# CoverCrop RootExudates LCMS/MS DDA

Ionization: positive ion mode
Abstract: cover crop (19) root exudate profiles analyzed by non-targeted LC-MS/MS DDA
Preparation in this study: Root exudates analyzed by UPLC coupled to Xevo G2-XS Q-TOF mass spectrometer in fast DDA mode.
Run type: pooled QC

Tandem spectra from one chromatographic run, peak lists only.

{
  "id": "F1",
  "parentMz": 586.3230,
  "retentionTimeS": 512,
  "mzs": [576.9325,568.3525,554.8227,551.3284,549.8185,546.2704,541.1923,535.3082,531.2499,520.6546,429.1825,425.1587,404.2008,369.0975,362.2568,319.0920,317.0773,315.2409,315.2001,299.1429,297.1748,247.1026,193.9201,169.0221,159.0991,138.0930,135.1222,133.1062],
  "intensities": [41.02,29.48,30.76,37.17,100.00,43.60,50.00,29.48,29.48,33.33,32.05,30.76,30.76,35.91,74.33,34.62,38.45,32.05,42.31,60.26,32.05,44.88,41.02,28.22,32.05,32.05,38.45,41.02]
}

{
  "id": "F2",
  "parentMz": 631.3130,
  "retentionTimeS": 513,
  "mzs": [609.3696,602.3209,598.1986,586.3653,584.0493,526.3122,489.7227,489.2542,488.0299,485.1691,476.7006,443.2224,420.1838,415.2489,413.6740,394.2564,376.1764,370.6872,363.1165,344.1423,343.1503,343.1309,322.2443,320.2098,311.1296,305.1505,222.1460,204.1014],
  "intensities": [29.46,41.08,25.89,24.11,34.82,32.13,25.00,41.97,23.21,21.43,24.11,21.43,21.43,21.43,27.68,25.00,21.43,30.35,25.00,32.13,25.00,100.00,21.43,23.21,44.64,32.13,27.68,57.14]
}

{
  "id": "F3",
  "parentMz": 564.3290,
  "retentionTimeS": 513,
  "mzs": [556.2814,556.1668,548.3554,536.7783,493.3227,466.2285,453.2557,442.8181,423.2602,411.2810,397.1625,397.1428,380.2141,367.1683,366.3516,348.2137,321.2645,295.0915,261.1254,254.1610,230.8802,227.0911,205.1208,203.1104,183.0880,163.1536,154.1171,89.0565],
  "intensities": [29.74,36.05,31.55,29.74,34.25,24.34,33.33,23.43,93.71,73.89,64.88,100.00,22.53,38.75,39.65,25.23,27.93,39.65,25.23,22.53,24.34,30.63,36.95,36.95,21.63,22.53,23.43,21.63]
}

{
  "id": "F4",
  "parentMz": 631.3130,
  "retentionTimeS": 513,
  "mzs": [631.3136,614.3516,603.8538,596.3470,570.2710,559.3530,549.1840,544.0605,504.3004,503.2635,439.7721,429.2528,344.1307,343.1353,336.1959,323.1590,322.9707,317.1744,311.1310,295.1995,287.1734,272.1529,266.0731,223.1207,203.1616,153.1145,142.9502,133.0560],
  "intensities": [100.00,24.88,12.22,28.81,12.66,20.08,15.72,12.66,12.22,13.53,13.97,11.79,17.11,40.31,20.95,10.91,13.53,12.22,17.02,10.91,24.44,16.15,14.41,15.28,15.72,10.91,37.98,11.79]
}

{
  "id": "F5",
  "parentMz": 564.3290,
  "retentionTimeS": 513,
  "mzs": [523.2777,523.2665,522.8358,521.3438,514.2322,459.3289,446.9948,443.2381,441.8073,441.7820,439.2025,413.1974,408.1947,397.1637,397.1481,387.2362,354.1331,295.1710,295.1334,261.1519,224.1578,222.1698,209.1180,151.0816,133.0934,112.1144,109.0819,101.0639],
  "intensities": [63.73,29.41,26.48,31.38,33.35,40.21,29.41,40.21,53.90,37.27,28.43,28.43,27.46,100.00,73.56,41.19,31.38,53.94,25.49,36.27,61.78,33.35,37.27,35.30,27.46,27.46,35.30,44.11]
}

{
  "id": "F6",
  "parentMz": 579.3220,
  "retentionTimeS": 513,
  "mzs": [570.7150,563.2329,561.2927,519.7760,518.7271,496.1740,487.1925,467.6608,451.0066,441.2691,437.2176,401.3003,391.1711,380.2037,376.2242,354.6776,347.2206,326.3541,315.2283,276.1644,255.1359,194.1478,186.0649,173.1025,161.0408,146.0937,110.1005,80.0658],
  "intensities": [27.71,41.58,26.73,20.79,20.79,26.73,38.59,22.76,36.62,23.76,20.79,100.00,27.71,19.80,21.77,19.80,19.80,19.80,48.51,24.74,19.80,57.40,35.62,19.80,20.79,25.73,47.52,34.64]
}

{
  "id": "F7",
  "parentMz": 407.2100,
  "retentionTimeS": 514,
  "mzs": [389.2827,375.2165,367.1955,367.1624,364.2983,361.1588,348.2236,326.1913,321.1820,320.2400,317.1631,307.2151,297.2673,295.2189,280.1878,271.1667,266.1352,262.1221,250.1163,225.1639,223.1041,194.1205,194.1111,194.0819,193.0520,191.1033,185.0937,126.0504],
  "intensities": [24.15,30.73,30.00,56.09,27.81,24.15,20.49,38.77,21.72,26.34,24.15,23.41,24.15,30.00,51.23,19.75,39.50,21.21,19.75,22.68,27.07,58.74,100.00,23.41,19.75,21.96,27.07,49.75]
}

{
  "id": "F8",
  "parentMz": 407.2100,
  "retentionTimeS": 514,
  "mzs": [389.2392,379.1850,372.3172,367.1584,367.1292,364.2942,363.1021,307.2242,305.1485,293.1523,285.1630,279.1951,277.1505,261.1199,252.0849,224.0811,221.1207,217.1704,209.0531,194.1154,194.1060,193.1013,181.9987,135.1239,119.0804,105.0374,99.0804,94.0603],
  "intensities": [19.82,20.24,22.41,100.00,12.50,12.07,16.80,14.65,12.07,28.02,18.97,11.20,14.65,10.34,11.20,10.77,10.77,12.07,12.50,35.93,39.46,13.79,12.93,17.66,10.77,19.57,14.22,28.02]
}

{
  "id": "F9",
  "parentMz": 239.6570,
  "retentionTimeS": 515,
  "mzs": [200.2009,116.1072,102.0910,88.0758],
  "intensities": [100.00,7.56,22.07,27.37]
}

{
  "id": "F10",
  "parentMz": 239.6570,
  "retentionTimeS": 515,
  "mzs": [200.2008,116.1077,102.0919,88.0756],
  "intensities": [100.00,7.49,23.06,24.19]
}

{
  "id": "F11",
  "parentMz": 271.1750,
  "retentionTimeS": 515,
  "mzs": [254.1122,244.2140,239.0938,227.1759,225.0739,213.1663,199.1471,197.1346,185.1319,173.1347,171.1181,161.1343,160.1214,159.1243,159.1161,147.1162,146.1132,145.1015,144.0910,143.0838,131.0900,131.0830,129.0776,119.0920,117.0697,107.0876,105.0692,91.0562],
  "intensities": [6.92,7.40,12.90,7.12,6.13,8.54,15.93,13.18,7.06,21.33,11.57,7.21,9.01,28.93,90.04,13.56,8.78,100.00,5.79,16.67,14.34,12.89,11.21,11.38,9.86,5.88,16.31,10.19]
}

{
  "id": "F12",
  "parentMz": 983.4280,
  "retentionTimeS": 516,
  "mzs": [983.4208,971.5013,939.4492,934.8117,923.9774,884.8093,874.2850,834.3828,776.3212,718.8450,713.5463,695.3541,693.2640,686.4857,672.2711,667.3763,664.2694,663.2942,663.2700,663.1932,662.7420,654.9246,465.9403,454.6768,413.1122,343.1261,275.1956,217.1580],
  "intensities": [100.00,1.56,1.27,1.38,1.27,1.38,1.33,2.59,1.73,1.79,1.61,1.33,1.38,1.67,1.96,3.05,11.41,9.84,18.57,2.02,1.38,1.61,2.25,1.50,1.44,3.24,2.59,1.27]
}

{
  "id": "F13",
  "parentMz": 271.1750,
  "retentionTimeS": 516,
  "mzs": [254.1194,239.0883,227.1772,225.0741,185.1276,173.1325,171.1176,160.1228,159.1169,157.1024,147.1179,146.1035,145.1019,143.0892,143.0832,135.1299,132.0908,131.0865,129.0672,121.1013,119.0936,119.0872,117.0744,111.0820,105.0681,96.0991,94.0771,91.0571],
  "intensities": [9.03,10.19,12.67,8.95,5.78,7.52,7.46,12.50,71.83,12.99,18.80,6.27,100.00,10.00,9.80,6.93,5.46,20.92,8.93,5.04,6.34,9.56,7.46,5.04,5.45,7.98,5.04,9.47]
}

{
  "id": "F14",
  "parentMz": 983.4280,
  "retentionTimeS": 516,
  "mzs": [983.4183,977.4711,966.4999,944.4252,937.4472,902.4649,886.4682,884.0289,857.8935,798.3901,709.0820,701.4043,669.3386,667.3615,664.2979,664.2757,663.3126,663.2703,643.6588,603.2722,497.2402,483.1983,458.1888,456.1978,355.2533,344.1494,343.1269,208.1840],
  "intensities": [100.00,2.78,1.65,1.95,1.65,3.75,1.65,2.48,1.73,2.55,2.25,2.18,3.75,1.73,10.33,10.69,7.66,31.32,2.63,1.88,2.25,1.73,2.63,2.10,2.18,2.70,1.65,2.55]
}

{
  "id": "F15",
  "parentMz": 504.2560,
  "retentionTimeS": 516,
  "mzs": [489.2288,487.2853,457.2581,405.2364,367.2321,367.2139,363.2016,363.1867,363.1729,341.1670,341.1325,340.1049,339.1248,336.1901,335.1873,333.2438,331.1595,324.2194,304.1607,303.1575,299.1341,297.2202,283.1256,276.1632,271.1373,243.1404,171.0169,161.1448],
  "intensities": [14.15,19.42,11.84,12.41,11.84,32.62,25.17,97.51,65.48,17.90,13.57,15.01,12.71,22.81,74.22,14.44,29.44,14.15,13.64,100.00,31.47,10.97,11.26,15.31,25.37,13.85,14.72,21.36]
}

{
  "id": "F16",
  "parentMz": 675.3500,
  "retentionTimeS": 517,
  "mzs": [656.3620,634.3163,631.3149,620.8146,594.3484,594.3137,593.3278,593.0178,573.2062,473.8508,470.2135,467.0673,462.7735,439.2678,436.3432,423.1605,417.7077,381.1640,359.2167,344.1442,343.1336,283.0508,255.1860,250.1946,216.1238,133.0870,99.0477,89.0592],
  "intensities": [15.61,36.17,15.61,15.61,21.28,29.08,19.15,15.61,17.73,48.24,15.61,25.54,58.87,19.15,30.50,24.83,24.12,16.32,28.37,49.66,100.00,21.28,17.02,24.83,18.44,17.02,70.92,16.32]
}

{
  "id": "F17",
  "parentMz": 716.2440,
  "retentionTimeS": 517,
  "mzs": [711.3876,700.3992,699.4513,696.9525,686.3715,676.2700,675.2797,665.5647,664.3495,657.2767,640.3193,635.2850,566.8232,555.3265,465.3222,465.2347,413.1427,412.1548,411.2074,396.1312,377.1972,267.1730,265.1187,265.1071,227.1260,207.0735,183.0635,115.0823],
  "intensities": [25.25,33.33,26.25,25.25,42.42,35.35,28.27,31.31,28.27,49.50,37.38,100.00,28.27,53.54,25.25,30.29,28.27,25.25,26.25,31.31,40.40,38.02,24.23,30.29,25.25,60.58,24.23,48.46]
}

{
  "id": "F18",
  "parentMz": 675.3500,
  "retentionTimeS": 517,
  "mzs": [675.3489,659.4808,659.3583,657.3016,655.7990,600.4001,594.3425,576.3471,576.2394,526.7675,487.2728,482.0023,382.8149,375.2090,365.7000,355.2666,355.2461,355.0924,343.1345,326.1457,309.2056,309.1585,293.1544,249.1116,208.1031,207.0716,207.0576,201.1916],
  "intensities": [100.00,10.83,6.23,15.71,15.16,8.12,11.10,15.44,5.96,6.50,6.23,9.75,6.77,8.12,8.94,7.04,5.96,9.21,40.09,9.48,20.58,10.56,6.23,10.02,6.77,5.96,6.50,11.65]
}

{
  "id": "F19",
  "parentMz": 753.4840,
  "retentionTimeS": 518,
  "mzs": [753.4923,736.4777,719.1950,718.8116,713.9467,713.2625,696.9022,689.9698,683.3713,673.2444,673.2226,672.8509,672.2482,672.2306,670.3538,652.2657,636.9802,605.2302,574.2744,521.5953,511.1693,437.2724,434.2810,417.1961,339.1813,261.1138,131.0716,87.0501],
  "intensities": [100.00,3.46,3.61,3.46,3.75,3.75,4.33,3.61,3.90,14.16,12.01,4.04,5.49,4.93,9.81,4.19,4.76,4.33,3.32,3.75,5.77,3.46,7.36,4.33,3.90,3.32,4.33,5.34]
}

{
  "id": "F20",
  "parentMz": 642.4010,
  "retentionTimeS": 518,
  "mzs": [624.4114,611.3896,607.3176,598.2509,596.8194,540.6765,483.3053,482.3154,468.3444,447.1414,443.2887,355.2064,343.1285,335.1065,326.2263,321.2495,294.2099,294.1388,278.2178,271.2161,253.2119,253.2002,252.2001,245.1366,242.2817,210.1177,170.1194,152.1082],
  "intensities": [37.52,8.58,8.85,13.13,17.96,8.85,21.18,17.31,10.99,10.46,9.38,17.43,26.27,11.80,10.72,16.09,12.87,8.85,12.60,8.85,16.36,11.26,100.00,9.92,10.46,10.72,8.31,31.37]
}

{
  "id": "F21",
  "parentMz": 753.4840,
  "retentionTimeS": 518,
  "mzs": [747.7034,731.8880,719.3648,691.2720,684.8433,672.2675,672.2330,671.9402,671.2865,655.3419,654.6150,605.7305,584.3439,578.5756,569.2255,535.2255,514.6525,504.2762,456.2794,447.1952,433.2151,425.1965,417.2305,343.1360,265.1177,241.1072,144.0744,133.0904],
  "intensities": [47.37,32.89,35.52,100.00,38.17,31.57,59.20,46.06,31.57,56.57,36.83,31.57,32.89,32.89,39.48,31.57,38.17,48.69,47.37,53.94,50.00,32.89,46.06,31.57,39.48,35.52,40.80,74.97]
}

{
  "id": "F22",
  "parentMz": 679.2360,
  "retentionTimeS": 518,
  "mzs": [662.3529,638.3619,637.3965,628.3154,621.7635,569.7072,519.2708,437.2102,410.1931,381.1388,364.1690,364.1407,361.1003,360.2386,360.1115,359.1129,359.0984,353.3839,344.1531,344.1347,343.1499,343.1252,342.1479,339.2622,203.0797,171.0064,149.0284,144.9202],
  "intensities": [8.26,7.29,6.32,9.48,7.78,6.32,7.78,5.59,5.59,5.83,7.29,11.18,6.56,9.48,25.76,100.00,33.41,6.80,27.70,10.22,7.78,16.27,9.96,8.50,6.08,10.69,8.26,6.08]
}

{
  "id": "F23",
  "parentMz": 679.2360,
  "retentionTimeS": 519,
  "mzs": [661.3108,653.3588,639.2777,638.4205,638.2592,636.1011,621.4162,621.3068,548.1973,546.2735,414.2268,405.1289,360.2383,360.1206,359.1153,359.0994,357.0915,355.0882,345.1502,345.1304,345.1011,343.1363,343.1218,307.1834,281.2276,268.9578,243.2901,181.1285],
  "intensities": [12.81,19.99,12.30,15.38,22.55,19.47,15.38,18.97,19.47,22.03,13.83,21.52,13.33,87.16,65.53,100.00,31.77,12.30,12.30,21.02,14.86,23.06,31.40,13.83,14.86,13.33,16.91,35.88]
}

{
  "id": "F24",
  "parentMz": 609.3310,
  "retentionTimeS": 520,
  "mzs": [591.4010,578.8300,550.3119,549.2920,547.3578,535.2814,527.2820,524.7838,510.2216,485.0408,460.2319,460.2116,454.1383,441.1836,441.1678,430.2582,420.2146,390.2334,361.0557,350.2004,339.1815,315.1704,275.1162,268.1470,219.0951,208.0739,199.1356,133.0934],
  "intensities": [37.18,35.92,50.00,32.06,37.18,34.62,43.61,34.62,57.69,55.15,82.54,47.44,34.62,46.25,97.13,37.18,82.08,73.07,33.35,91.04,43.61,62.82,34.62,32.06,35.92,46.17,37.18,100.00]
}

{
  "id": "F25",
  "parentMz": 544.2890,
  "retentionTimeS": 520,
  "mzs": [527.3408,526.3169,499.1234,489.2847,477.3775,445.2297,413.0919,383.2803,383.2567,382.2664,382.2505,368.4301,365.2636,364.2802,364.2613,364.2405,343.1376,322.0747,291.0925,290.0974,290.0826,272.9524,246.1255,217.1293,195.0776,185.1034,153.0657,123.0835],
  "intensities": [15.93,14.49,19.31,13.04,17.38,20.77,51.19,14.49,59.87,65.66,100.00,13.04,26.08,17.38,11.91,54.89,22.70,18.34,22.70,37.17,55.95,13.04,11.59,18.34,13.04,11.59,14.00,14.00]
}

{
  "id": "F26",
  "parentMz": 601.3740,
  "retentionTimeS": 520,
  "mzs": [584.3833,581.7562,571.5599,561.2966,558.2748,549.3119,526.3665,520.2438,513.2554,463.1388,437.1235,434.7946,392.1683,391.1946,361.2047,357.1751,351.1866,347.1800,343.1297,323.1189,322.1412,292.1354,266.1341,246.2196,224.1790,223.0701,221.1274,211.1605],
  "intensities": [28.24,28.24,52.93,42.36,38.81,54.10,100.00,55.30,30.58,32.94,34.11,32.94,35.30,44.70,34.11,29.41,25.88,50.59,49.41,88.22,70.59,44.70,25.88,31.77,50.59,28.24,31.77,25.88]
}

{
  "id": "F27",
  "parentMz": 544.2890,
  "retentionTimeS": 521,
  "mzs": [509.1963,498.1850,446.2762,411.1979,406.0249,382.2621,365.2519,364.2513,360.2645,354.7502,351.1948,346.7466,346.1482,335.2440,321.1996,314.2512,296.1828,290.0905,290.0799,277.1945,261.0873,227.1262,171.1220,152.0772,143.0488,126.0646,121.0263,86.0715],
  "intensities": [41.94,13.48,21.97,11.98,13.98,100.00,22.47,66.44,12.98,21.47,14.48,10.99,11.48,16.48,14.98,11.98,17.47,83.56,31.40,10.99,14.48,11.98,14.48,10.99,11.98,12.98,12.48,13.48]
}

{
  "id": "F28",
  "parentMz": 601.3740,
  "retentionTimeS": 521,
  "mzs": [584.3734,583.3870,570.7899,566.1522,565.3359,561.2393,544.0441,528.3543,528.2109,507.1763,490.2907,486.2860,449.2315,446.2681,444.1149,435.1235,398.8564,371.2421,345.1423,345.1165,343.1307,337.1224,323.1240,301.0724,291.0803,183.0961,153.1272,145.0686],
  "intensities": [17.52,16.06,38.69,17.52,20.44,19.70,17.52,20.44,26.29,18.99,18.25,29.94,20.44,18.25,18.25,18.25,16.06,17.52,21.18,17.52,65.70,18.99,100.00,28.48,17.52,18.25,17.52,16.06]
}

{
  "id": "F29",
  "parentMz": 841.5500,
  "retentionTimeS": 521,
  "mzs": [825.4547,823.7717,814.4280,811.3712,804.6771,791.5657,780.9980,780.3270,777.1935,775.0859,709.1271,704.9507,692.3968,668.3766,653.8728,653.2977,571.0846,555.1730,521.7698,521.3536,465.2783,433.1346,428.3531,427.2171,381.1602,370.2440,347.1530,234.9232],
  "intensities": [42.31,61.54,48.08,40.37,46.14,36.54,36.54,38.46,100.00,36.54,55.75,50.00,36.54,38.46,36.54,36.54,46.14,48.08,44.23,73.08,71.17,34.63,40.37,80.75,36.54,34.63,46.14,53.83]
}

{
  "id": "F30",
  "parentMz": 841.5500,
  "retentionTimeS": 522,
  "mzs": [841.5406,825.5739,809.7436,808.4296,806.4987,801.4477,801.3450,795.3413,793.2791,789.3511,763.2350,753.3048,741.3851,723.2040,692.7711,683.5618,641.2786,560.3115,544.1855,522.1873,521.1920,512.2547,510.7544,509.1483,425.2251,389.1270,385.1557,133.0905],
  "intensities": [100.00,5.48,6.30,5.48,5.76,5.76,7.40,9.32,6.58,6.30,6.58,5.48,6.03,5.76,5.48,5.76,6.30,11.79,5.48,7.40,5.48,5.76,9.05,5.48,12.07,7.40,5.76,7.68]
}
